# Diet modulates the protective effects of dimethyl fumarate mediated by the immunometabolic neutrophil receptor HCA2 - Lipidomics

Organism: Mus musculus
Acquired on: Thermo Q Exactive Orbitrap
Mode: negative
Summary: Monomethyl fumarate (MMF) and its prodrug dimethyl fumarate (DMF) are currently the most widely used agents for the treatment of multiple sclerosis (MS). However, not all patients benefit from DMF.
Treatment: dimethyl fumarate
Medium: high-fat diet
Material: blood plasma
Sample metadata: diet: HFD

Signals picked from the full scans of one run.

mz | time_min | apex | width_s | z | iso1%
1888.133 | 11.52 | 4.9e5 | 17 | 1 | 98
1594.145 | 11.52 | 2.6e5 | 11 | 1 | 92
1956.122 | 11.52 | 2.5e5 | 14 | 1 | 105
980.585 | 11.52 | 2.1e5 | 17 | 1 | 66
956.539 | 11.52 | 1.9e5 | 15 | 1 | 69
915.571 | 11.52 | 1.8e5 | 17 | 1 | 57
2025.112 | 11.52 | 1.7e5 | 11 | - | -
1048.569 | 11.52 | 1.6e5 | 14 | 1 | 77
1844.152 | 11.52 | 1.5e5 | 15 | 1 | 108
872.562 | 11.52 | 1.5e5 | 17 | - | -
1662.129 | 11.52 | 1.4e5 | 11 | 1 | 139
983.555 | 11.52 | 1.4e5 | 14 | - | -
582.548 | 11.52 | 1.3e5 | 17 | - | -
628.553 | 11.52 | 1.2e5 | 20 | - | -
1096.525 | 11.52 | 1.2e5 | 14 | - | -
1838.131 | 11.52 | 1.2e5 | 14 | - | -
1028.538 | 11.52 | 1.1e5 | 14 | - | -
405.190 | 11.52 | 1.1e5 | 76 | - | -
1810.112 | 11.52 | 1.0e5 | 14 | 1 | 95
2810.680 | 11.52 | 9.7e4 | 11 | - | -
942.608 | 11.52 | 9.3e4 | 14 | - | -
1726.155 | 11.52 | 8.9e4 | 25 | 1 | 71
1534.859 | 11.52 | 8.2e4 | 11 | - | -
2698.715 | 11.52 | 7.5e4 | 11 | - | -
1170.532 | 11.57 | 5.4e5 | 15 | 1 | 61
990.570 | 11.57 | 3.6e5 | 18 | 1 | 64
1238.516 | 11.57 | 3.1e5 | 10 | - | -
815.633 | 11.57 | 2.0e5 | 13 | - | -
1058.556 | 11.57 | 1.9e5 | 15 | - | -
1024.526 | 11.57 | 1.9e5 | 11 | 1 | 53
1051.541 | 11.57 | 1.3e5 | 11 | - | -
960.597 | 11.57 | 1.2e5 | 11 | - | -
1912.139 | 11.57 | 1.2e5 | 14 | 1 | 71
362.167 | 11.57 | 1.1e5 | 126 | - | -
1004.585 | 11.57 | 1.1e5 | 13 | - | -
1010.596 | 11.57 | 6.9e4 | 11 | - | -
792.579 | 11.63 | 7.9e5 | 16 | 1 | 47
789.615 | 11.63 | 6.9e5 | 16 | 1 | 46
908.599 | 11.63 | 4.2e5 | 12 | 1 | 56
1618.944 | 11.63 | 2.9e5 | 12 | 1 | 91
